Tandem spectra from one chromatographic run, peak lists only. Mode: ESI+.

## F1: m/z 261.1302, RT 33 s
81.880 = 5, 98.954 = 6, 118.919 = 10, 120.082 = 8
121.043 = 5, 123.059 = 5, 136.044 = 5, 137.122 = 5
143.119 = 6, 148.062 = 5, 152.014 = 6, 160.046 = 5
162.107 = 5, 171.968 = 5, 176.988 = 5, 185.097 = 5
204.921 = 5, 209.102 = 5, 209.128 = 5, 216.136 = 5
216.891 = 5, 261.130 = 100

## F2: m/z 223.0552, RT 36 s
50.900 = 9, 107.060 = 38, 108.067 = 76, 109.089 = 10
120.076 = 9, 120.943 = 9, 130.063 = 21, 131.087 = 10
135.095 = 11, 158.069 = 9, 159.087 = 10, 169.063 = 12
175.121 = 10, 178.990 = 10, 185.082 = 49, 186.062 = 14
186.089 = 100, 186.119 = 16, 187.088 = 38, 190.910 = 10
221.059 = 19, 223.055 = 19

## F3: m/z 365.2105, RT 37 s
110.071 = 28, 120.080 = 27, 129.102 = 63, 130.085 = 48
141.064 = 32, 141.101 = 66, 147.112 = 100, 157.095 = 56
158.100 = 37, 169.099 = 48, 173.127 = 31, 185.091 = 61
185.164 = 77, 212.138 = 25, 213.162 = 26, 226.119 = 48
238.116 = 32, 245.115 = 26, 256.130 = 53, 262.138 = 85
284.122 = 62, 333.176 = 70

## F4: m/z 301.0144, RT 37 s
102.091 = 3, 107.059 = 9, 108.068 = 24, 109.071 = 3
129.101 = 3, 159.079 = 7, 168.054 = 5, 169.063 = 4
184.075 = 4, 185.081 = 51, 186.089 = 100, 187.092 = 11
204.033 = 11, 204.134 = 3, 206.028 = 6, 219.042 = 7
220.047 = 2, 221.058 = 61, 222.062 = 9, 223.055 = 20
224.060 = 3, 244.164 = 2

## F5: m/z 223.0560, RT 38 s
96.945 = 9, 107.058 = 40, 108.066 = 74, 130.064 = 9
132.081 = 8, 134.053 = 8, 135.095 = 9, 142.056 = 9
146.074 = 9, 148.041 = 8, 159.076 = 12, 159.096 = 10
165.038 = 9, 169.063 = 17, 170.069 = 10, 185.081 = 100
186.088 = 96, 187.055 = 8, 187.089 = 32, 219.045 = 8
221.058 = 11, 223.055 = 24

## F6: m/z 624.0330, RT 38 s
393.970 = 3, 455.985 = 2, 475.992 = 3, 477.988 = 4
540.005 = 13, 558.016 = 4, 622.029 = 100, 624.033 = 2

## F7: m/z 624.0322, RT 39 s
393.969 = 4, 413.976 = 2, 415.971 = 2, 455.986 = 3
475.993 = 4, 477.988 = 5, 540.005 = 13, 558.016 = 4
622.029 = 100, 624.032 = 2

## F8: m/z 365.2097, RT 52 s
129.102 = 48, 130.085 = 39, 130.104 = 17, 141.101 = 42
147.112 = 67, 157.096 = 100, 167.081 = 24, 169.095 = 30
173.129 = 18, 185.090 = 75, 185.163 = 64, 212.138 = 20
213.159 = 18, 226.120 = 25, 227.102 = 17, 238.117 = 33
244.129 = 20, 256.129 = 18, 262.138 = 99, 263.139 = 21
284.121 = 81, 333.176 = 67

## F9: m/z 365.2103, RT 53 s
129.101 = 51, 130.084 = 44, 141.102 = 61, 147.112 = 70
157.095 = 99, 167.080 = 23, 169.097 = 55, 173.127 = 16
185.091 = 74, 185.164 = 81, 186.169 = 17, 199.109 = 15
209.091 = 16, 213.160 = 28, 238.118 = 30, 245.112 = 24
256.125 = 26, 262.139 = 100, 284.123 = 58, 301.147 = 19
302.135 = 17, 333.176 = 61

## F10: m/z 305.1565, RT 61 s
110.074 = 9, 114.087 = 11, 136.072 = 8, 137.968 = 8
139.039 = 9, 146.061 = 12, 155.083 = 8, 159.152 = 8
169.048 = 7, 183.148 = 14, 187.131 = 7, 197.917 = 8
198.084 = 8, 206.029 = 9, 222.157 = 8, 226.070 = 8
245.088 = 8, 251.897 = 7, 252.880 = 7, 277.016 = 7
279.889 = 7, 305.156 = 100

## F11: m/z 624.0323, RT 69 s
393.969 = 3, 455.985 = 3, 475.993 = 3, 477.988 = 5
540.005 = 12, 558.015 = 4, 622.029 = 100, 624.031 = 2

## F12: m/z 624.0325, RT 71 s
393.969 = 3, 455.986 = 3, 475.992 = 3, 477.988 = 4
540.005 = 12, 558.015 = 5, 622.029 = 100, 624.032 = 2

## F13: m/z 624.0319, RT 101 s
393.969 = 3, 475.991 = 2, 477.988 = 4, 540.005 = 12
558.015 = 3, 622.029 = 100

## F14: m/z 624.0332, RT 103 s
393.970 = 3, 415.971 = 2, 455.986 = 3, 475.993 = 2
477.988 = 4, 540.005 = 11, 558.015 = 4, 622.029 = 100
624.033 = 2

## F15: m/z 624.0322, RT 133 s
331.953 = 2, 393.969 = 3, 413.976 = 2, 455.988 = 2
475.992 = 3, 477.987 = 5, 540.004 = 13, 558.015 = 6
622.029 = 100, 624.033 = 2

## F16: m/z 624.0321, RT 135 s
331.952 = 2, 393.969 = 4, 413.977 = 2, 455.986 = 3
475.992 = 5, 477.989 = 6, 540.005 = 13, 558.015 = 4
622.029 = 100, 624.034 = 3

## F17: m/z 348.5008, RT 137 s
101.075 = 85, 110.065 = 100, 137.080 = 70, 158.918 = 71
210.138 = 61, 217.920 = 70, 217.955 = 71, 226.148 = 60
226.282 = 71, 228.936 = 71, 242.107 = 62, 244.165 = 67
263.934 = 62, 268.247 = 67, 277.132 = 61, 295.897 = 61
308.698 = 67, 324.864 = 61, 326.173 = 60, 327.161 = 76
329.008 = 70, 331.230 = 82

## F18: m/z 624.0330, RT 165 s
393.969 = 3, 455.985 = 3, 475.992 = 3, 477.988 = 4
540.005 = 12, 558.014 = 5, 622.029 = 100, 624.031 = 2

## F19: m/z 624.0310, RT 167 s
393.970 = 3, 413.975 = 2, 455.987 = 3, 475.994 = 3
477.987 = 5, 540.005 = 12, 558.016 = 4, 622.029 = 100

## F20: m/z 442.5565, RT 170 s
102.057 = 15, 110.070 = 100, 120.077 = 14, 129.103 = 17
129.128 = 18, 130.086 = 27, 136.070 = 26, 143.121 = 16
147.112 = 18, 152.058 = 22, 175.120 = 18, 212.119 = 17
213.119 = 32, 222.126 = 20, 235.107 = 16, 240.138 = 18
246.187 = 15, 267.115 = 17, 285.133 = 18, 288.035 = 19
359.200 = 15, 382.177 = 18

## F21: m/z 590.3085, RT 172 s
115.086 = 21, 119.081 = 19, 129.102 = 100, 130.087 = 18
147.112 = 53, 148.059 = 23, 167.083 = 21, 183.148 = 18
195.074 = 18, 202.121 = 19, 208.105 = 23, 213.085 = 18
216.134 = 33, 231.095 = 25, 240.136 = 25, 274.106 = 23
308.160 = 18, 325.188 = 20, 331.204 = 24, 520.251 = 19
525.273 = 22, 577.301 = 19

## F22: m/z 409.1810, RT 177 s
110.071 = 27, 120.079 = 23, 129.102 = 54, 136.074 = 48
145.098 = 24, 155.117 = 26, 181.100 = 21, 187.113 = 22
187.147 = 21, 193.096 = 21, 195.077 = 23, 211.119 = 21
215.101 = 22, 215.137 = 23, 242.061 = 20, 251.103 = 22
254.150 = 22, 269.122 = 19, 296.199 = 19, 307.170 = 20
341.229 = 30, 409.181 = 100

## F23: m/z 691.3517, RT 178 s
56.924 = 15, 130.083 = 15, 156.075 = 14, 169.095 = 27
170.133 = 15, 174.039 = 18, 187.142 = 15, 188.104 = 16
210.066 = 15, 280.098 = 15, 280.851 = 16, 298.134 = 15
299.129 = 18, 376.204 = 17, 380.180 = 16, 407.100 = 16
453.233 = 21, 455.759 = 15, 567.344 = 16, 592.971 = 15
689.511 = 23, 691.353 = 100

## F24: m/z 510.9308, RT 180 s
102.053 = 28, 110.071 = 73, 126.056 = 30, 129.066 = 32
129.102 = 100, 136.075 = 69, 157.135 = 38, 171.113 = 28
173.129 = 29, 175.119 = 85, 185.128 = 36, 198.085 = 30
201.089 = 42, 226.120 = 27, 258.144 = 30, 266.126 = 30
268.124 = 29, 269.121 = 42, 304.157 = 31, 417.240 = 39
470.214 = 29, 488.275 = 45

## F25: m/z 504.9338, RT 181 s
129.067 = 66, 129.101 = 100, 130.086 = 40, 143.116 = 40
147.076 = 50, 167.083 = 52, 169.094 = 40, 183.148 = 63
193.135 = 37, 195.076 = 66, 199.105 = 37, 211.144 = 42
220.143 = 67, 221.130 = 54, 240.097 = 39, 240.136 = 46
258.144 = 44, 291.134 = 76, 308.155 = 39, 313.188 = 48
366.675 = 40, 388.194 = 38

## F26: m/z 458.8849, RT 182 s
107.050 = 21, 110.069 = 63, 115.085 = 18, 120.079 = 25
129.066 = 29, 129.103 = 18, 136.076 = 51, 158.090 = 19
175.121 = 42, 181.108 = 24, 192.074 = 39, 201.088 = 20
209.103 = 100, 215.136 = 22, 226.117 = 26, 234.079 = 18
243.132 = 21, 248.115 = 18, 258.113 = 25, 269.127 = 18
280.141 = 20, 287.139 = 20

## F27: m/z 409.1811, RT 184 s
121.083 = 16, 130.067 = 18, 136.077 = 23, 142.119 = 12
147.063 = 17, 173.125 = 26, 181.098 = 15, 183.147 = 14
184.160 = 12, 191.082 = 16, 198.034 = 13, 201.117 = 13
215.112 = 16, 216.124 = 12, 217.097 = 21, 241.130 = 15
251.099 = 28, 270.165 = 29, 290.127 = 17, 301.138 = 13
389.225 = 12, 409.185 = 100

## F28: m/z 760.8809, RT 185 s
110.072 = 16, 169.096 = 31, 204.085 = 15, 209.102 = 16
213.087 = 29, 240.132 = 46, 241.080 = 32, 259.092 = 26
311.170 = 18, 324.117 = 30, 342.128 = 100, 360.139 = 22
408.219 = 17, 413.163 = 55, 414.172 = 20, 431.175 = 19
444.239 = 17, 541.296 = 56, 542.296 = 18, 545.792 = 14
546.794 = 15, 612.335 = 29

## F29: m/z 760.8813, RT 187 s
102.054 = 15, 141.101 = 31, 169.098 = 27, 195.078 = 14
213.088 = 20, 240.135 = 61, 241.080 = 22, 259.089 = 16
324.118 = 22, 337.182 = 15, 342.128 = 100, 343.130 = 19
360.141 = 44, 408.224 = 15, 413.166 = 69, 414.164 = 15
431.174 = 19, 432.179 = 13, 444.247 = 14, 541.294 = 44
542.299 = 18, 612.332 = 30

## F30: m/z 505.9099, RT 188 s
102.053 = 35, 110.071 = 87, 112.087 = 29, 129.102 = 31
136.074 = 84, 157.133 = 32, 158.090 = 28, 169.096 = 59
173.092 = 37, 175.117 = 100, 181.106 = 31, 201.087 = 35
209.102 = 42, 227.100 = 35, 266.122 = 40, 287.134 = 34
304.159 = 47, 337.198 = 47, 381.150 = 49, 417.244 = 51
488.283 = 64, 489.289 = 30

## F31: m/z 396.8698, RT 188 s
103.053 = 31, 110.071 = 83, 111.075 = 23, 120.080 = 100
129.102 = 17, 130.087 = 32, 132.081 = 17, 136.076 = 28
141.097 = 18, 147.112 = 19, 155.118 = 19, 163.085 = 17
167.089 = 22, 171.076 = 18, 175.118 = 24, 195.087 = 31
198.087 = 25, 201.119 = 41, 225.096 = 27, 255.144 = 26
308.162 = 19, 361.169 = 19

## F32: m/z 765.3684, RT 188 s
110.071 = 73, 169.100 = 26, 175.119 = 25, 195.076 = 26
201.120 = 33, 240.133 = 31, 337.196 = 46, 342.128 = 63
344.136 = 28, 380.235 = 34, 413.164 = 38, 436.230 = 35
437.229 = 26, 444.242 = 41, 445.248 = 27, 546.298 = 34
547.302 = 25, 594.298 = 27, 612.328 = 27, 651.805 = 25
652.316 = 39, 765.372 = 100

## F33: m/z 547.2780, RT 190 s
112.046 = 15, 129.101 = 25, 136.074 = 100, 143.080 = 18
152.055 = 15, 157.133 = 94, 158.138 = 16, 175.116 = 21
185.127 = 71, 189.088 = 24, 201.085 = 24, 223.094 = 17
245.073 = 15, 256.165 = 20, 258.141 = 22, 276.154 = 25
321.152 = 16, 336.114 = 17, 393.137 = 28, 464.171 = 18
488.276 = 21, 535.230 = 15

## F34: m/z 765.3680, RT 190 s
110.071 = 76, 157.097 = 23, 175.117 = 30, 181.108 = 30
209.101 = 52, 266.115 = 18, 337.198 = 37, 338.201 = 19
342.125 = 26, 365.190 = 55, 380.234 = 19, 408.230 = 25
409.220 = 17, 436.227 = 66, 488.281 = 20, 622.018 = 21
651.808 = 29, 652.302 = 35, 687.315 = 33, 715.829 = 33
745.383 = 25, 765.369 = 100

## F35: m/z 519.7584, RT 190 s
110.071 = 34, 120.079 = 62, 126.057 = 24, 129.101 = 100
136.072 = 22, 141.065 = 31, 156.079 = 24, 157.133 = 25
159.077 = 28, 175.120 = 32, 176.125 = 25, 177.097 = 27
198.085 = 58, 240.136 = 23, 262.146 = 22, 333.161 = 25
372.161 = 23, 372.238 = 22, 374.235 = 33, 381.163 = 22
453.174 = 23, 491.713 = 29

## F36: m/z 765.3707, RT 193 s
110.071 = 83, 136.088 = 17, 157.100 = 31, 175.118 = 29
181.110 = 35, 209.106 = 20, 228.128 = 15, 249.131 = 28
266.117 = 28, 294.115 = 16, 304.158 = 26, 337.197 = 100
365.192 = 42, 408.234 = 36, 436.229 = 22, 488.280 = 19
622.295 = 19, 651.811 = 29, 652.306 = 39, 716.333 = 17
745.381 = 17, 765.370 = 91

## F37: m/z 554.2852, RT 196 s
102.054 = 7, 129.102 = 9, 136.074 = 27, 143.081 = 28
157.133 = 100, 158.134 = 12, 169.096 = 8, 185.127 = 54
187.108 = 9, 193.095 = 12, 214.117 = 9, 215.099 = 6
221.090 = 9, 256.165 = 17, 258.143 = 16, 276.154 = 10
279.093 = 16, 292.131 = 7, 336.119 = 23, 407.155 = 17
478.221 = 8, 490.250 = 11

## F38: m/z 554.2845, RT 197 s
110.071 = 22, 112.085 = 12, 120.080 = 19, 129.101 = 60
130.085 = 18, 136.075 = 26, 143.079 = 19, 147.110 = 15
157.132 = 100, 185.088 = 14, 185.126 = 20, 186.127 = 20
193.101 = 17, 221.092 = 16, 227.067 = 20, 245.075 = 17
258.142 = 19, 264.091 = 13, 288.133 = 12, 312.052 = 14
336.122 = 17, 407.162 = 14

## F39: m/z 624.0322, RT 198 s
393.970 = 3, 455.986 = 3, 475.992 = 3, 477.988 = 6
540.004 = 11, 558.014 = 4, 622.029 = 100

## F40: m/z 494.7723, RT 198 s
102.052 = 35, 110.070 = 59, 112.086 = 29, 115.089 = 34
120.078 = 46, 121.082 = 23, 129.100 = 37, 130.088 = 27
167.078 = 40, 171.114 = 56, 173.129 = 100, 175.118 = 38
216.098 = 34, 217.086 = 24, 235.105 = 30, 240.135 = 24
242.146 = 32, 244.162 = 24, 275.121 = 23, 303.141 = 25
304.148 = 45, 456.264 = 26

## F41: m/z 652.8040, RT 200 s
129.100 = 100, 130.050 = 20, 130.085 = 34, 136.062 = 20
147.112 = 16, 175.116 = 15, 195.075 = 15, 213.085 = 23
216.136 = 17, 226.118 = 24, 244.088 = 14, 244.127 = 46
258.145 = 31, 259.148 = 13, 337.150 = 17, 376.210 = 16
415.152 = 19, 468.205 = 19, 544.204 = 19, 564.298 = 18
589.313 = 17, 652.800 = 40

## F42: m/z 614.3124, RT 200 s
110.069 = 28, 116.067 = 29, 129.101 = 41, 131.117 = 100
147.114 = 30, 155.080 = 48, 173.095 = 24, 183.072 = 45
183.145 = 25, 185.092 = 29, 208.096 = 55, 211.142 = 25
213.086 = 35, 217.084 = 25, 225.123 = 38, 228.170 = 27
237.129 = 23, 242.150 = 96, 329.180 = 30, 458.226 = 22
556.345 = 62, 557.342 = 33

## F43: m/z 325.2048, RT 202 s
129.101 = 100, 145.064 = 19, 147.113 = 17, 157.096 = 30
157.136 = 24, 159.111 = 18, 167.085 = 19, 172.071 = 12
173.127 = 90, 175.116 = 18, 183.113 = 19, 183.144 = 12
185.127 = 22, 187.105 = 29, 200.799 = 17, 201.123 = 45
253.094 = 14, 272.158 = 20, 275.205 = 20, 276.210 = 15
284.195 = 12, 313.170 = 13

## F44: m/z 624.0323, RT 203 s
393.969 = 3, 455.986 = 2, 475.992 = 2, 477.989 = 6
540.005 = 12, 558.015 = 4, 622.029 = 100, 624.034 = 3

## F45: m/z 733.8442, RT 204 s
102.055 = 20, 129.102 = 11, 147.113 = 15, 187.070 = 13
217.082 = 11, 227.066 = 62, 245.076 = 27, 248.158 = 12
258.108 = 13, 274.107 = 16, 286.104 = 19, 286.141 = 9
288.118 = 41, 316.113 = 100, 317.118 = 21, 349.207 = 25
369.143 = 10, 387.153 = 57, 484.193 = 10, 486.215 = 11
501.235 = 9, 678.361 = 12

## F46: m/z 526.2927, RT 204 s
110.071 = 25, 115.085 = 26, 120.079 = 34, 129.101 = 100
130.084 = 33, 136.073 = 28, 147.076 = 27, 147.112 = 62
154.050 = 28, 155.081 = 30, 175.118 = 48, 181.057 = 26
183.148 = 25, 187.105 = 39, 195.109 = 31, 197.164 = 26
212.109 = 26, 241.128 = 30, 243.134 = 55, 244.166 = 87
245.163 = 31, 302.137 = 25

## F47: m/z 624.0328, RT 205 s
393.968 = 4, 475.993 = 2, 477.988 = 4, 540.004 = 12
558.015 = 4, 622.029 = 100, 624.032 = 2

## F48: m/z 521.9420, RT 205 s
101.071 = 21, 120.080 = 37, 129.103 = 44, 130.086 = 20
136.075 = 100, 155.080 = 19, 159.090 = 16, 167.117 = 27
172.110 = 36, 186.123 = 30, 216.098 = 17, 254.114 = 18
258.148 = 38, 271.135 = 24, 292.128 = 21, 297.154 = 24
315.167 = 23, 388.194 = 27, 398.201 = 27, 399.207 = 17
403.191 = 23, 438.233 = 18

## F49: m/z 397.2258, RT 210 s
120.080 = 100, 129.102 = 30, 130.085 = 39, 147.112 = 46
155.116 = 21, 157.095 = 17, 159.075 = 14, 162.089 = 18
171.112 = 47, 173.126 = 31, 175.107 = 17, 181.097 = 55
185.092 = 14, 199.108 = 29, 201.121 = 14, 207.112 = 50
217.132 = 24, 230.148 = 17, 248.159 = 62, 282.147 = 26
331.197 = 15, 349.207 = 29

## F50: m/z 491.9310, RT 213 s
102.054 = 21, 129.101 = 64, 130.086 = 11, 147.112 = 34
157.061 = 19, 171.113 = 11, 175.071 = 13, 185.166 = 14
186.122 = 17, 187.106 = 15, 189.087 = 11, 203.067 = 10
226.153 = 16, 244.165 = 100, 272.088 = 20, 283.138 = 23
290.098 = 24, 301.149 = 24, 357.249 = 15, 370.171 = 13
396.223 = 15, 414.234 = 17

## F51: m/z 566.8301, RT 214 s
101.072 = 3, 108.044 = 12, 110.069 = 2, 129.101 = 8
130.015 = 2, 136.076 = 4, 156.010 = 100, 157.013 = 4
173.128 = 6, 183.147 = 2, 187.107 = 2, 201.124 = 3
216.135 = 3, 226.117 = 2, 285.020 = 82, 286.022 = 10
287.019 = 9

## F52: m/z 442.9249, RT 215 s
126.053 = 16, 129.100 = 44, 136.075 = 21, 147.113 = 26
156.013 = 19, 169.132 = 21, 182.131 = 15, 187.105 = 21
189.087 = 49, 197.125 = 20, 199.178 = 21, 215.138 = 20
217.082 = 79, 248.160 = 33, 298.137 = 21, 298.187 = 16
313.150 = 18, 327.167 = 16, 330.163 = 29, 344.192 = 100
345.195 = 17, 441.244 = 42

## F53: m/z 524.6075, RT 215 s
116.070 = 20, 120.080 = 19, 129.102 = 35, 136.074 = 17
141.105 = 24, 156.100 = 28, 157.016 = 14, 171.111 = 13
175.116 = 17, 183.113 = 15, 183.147 = 23, 185.092 = 31
189.085 = 16, 201.123 = 100, 202.128 = 17, 205.115 = 15
213.085 = 44, 226.156 = 45, 230.109 = 17, 268.134 = 17
284.124 = 49, 471.328 = 17

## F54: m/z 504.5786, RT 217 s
102.053 = 39, 110.069 = 22, 127.047 = 36, 129.101 = 100
130.083 = 35, 133.060 = 21, 133.083 = 35, 136.073 = 39
145.058 = 28, 147.111 = 43, 173.053 = 49, 185.051 = 25
197.124 = 35, 199.070 = 28, 215.138 = 24, 219.075 = 25
227.063 = 28, 231.056 = 22, 243.133 = 27, 244.086 = 35
245.074 = 26, 258.141 = 22

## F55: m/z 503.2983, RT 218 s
102.053 = 26, 127.046 = 18, 129.063 = 20, 129.100 = 100
133.083 = 76, 136.073 = 46, 145.060 = 20, 155.077 = 17
157.056 = 25, 175.075 = 17, 177.109 = 57, 186.089 = 22
195.082 = 22, 197.125 = 21, 215.136 = 17, 226.114 = 21
240.097 = 17, 245.075 = 23, 252.104 = 19, 254.146 = 17
258.109 = 17, 276.147 = 17

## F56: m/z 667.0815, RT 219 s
120.077 = 28, 129.100 = 77, 130.048 = 30, 159.076 = 21
169.096 = 21, 183.145 = 32, 185.088 = 20, 187.068 = 22
189.085 = 18, 195.107 = 17, 215.100 = 21, 217.076 = 29
226.114 = 19, 227.063 = 62, 258.104 = 24, 258.137 = 26
288.117 = 27, 316.109 = 30, 387.146 = 22, 594.795 = 24
622.019 = 100, 623.023 = 21

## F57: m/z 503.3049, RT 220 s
110.072 = 20, 120.082 = 17, 129.101 = 43, 133.085 = 100
134.088 = 15, 136.076 = 15, 155.081 = 16, 159.092 = 11
170.061 = 20, 175.097 = 15, 175.116 = 15, 177.110 = 59
181.109 = 12, 187.145 = 18, 216.133 = 12, 221.137 = 11
245.130 = 11, 258.149 = 17, 294.153 = 12, 301.181 = 13
346.175 = 12, 489.662 = 12

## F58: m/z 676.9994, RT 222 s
102.053 = 19, 110.070 = 20, 129.102 = 24, 132.082 = 13
155.083 = 13, 159.091 = 100, 175.117 = 30, 176.119 = 14
186.123 = 13, 187.086 = 18, 209.104 = 15, 240.137 = 12
243.140 = 12, 252.126 = 12, 257.159 = 12, 270.132 = 13
313.182 = 19, 329.149 = 15, 350.186 = 14, 488.278 = 29
595.326 = 13, 613.342 = 15

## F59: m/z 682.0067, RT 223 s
110.069 = 34, 115.086 = 17, 129.101 = 62, 130.067 = 13
158.089 = 13, 159.091 = 100, 170.061 = 17, 175.118 = 24
183.149 = 13, 185.163 = 18, 187.086 = 15, 226.118 = 17
242.107 = 13, 269.121 = 14, 304.158 = 13, 329.159 = 15
337.184 = 13, 408.238 = 15, 615.294 = 14, 621.340 = 15
622.024 = 16, 649.809 = 13

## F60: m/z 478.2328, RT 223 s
102.054 = 28, 110.071 = 39, 120.078 = 17, 129.101 = 100
143.081 = 18, 147.112 = 21, 158.063 = 16, 159.081 = 19
159.109 = 22, 183.115 = 16, 185.092 = 15, 199.106 = 23
201.086 = 15, 209.097 = 17, 213.090 = 16, 215.135 = 43
226.117 = 26, 234.142 = 15, 244.128 = 16, 266.125 = 15
328.148 = 16, 475.333 = 23

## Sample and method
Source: Homo sapiens
Acquired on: maXis
Study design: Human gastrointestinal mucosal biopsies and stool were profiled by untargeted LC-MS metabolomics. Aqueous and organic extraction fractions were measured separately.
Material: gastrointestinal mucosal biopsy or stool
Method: aqueous extract, maXis
Study: Human dataset
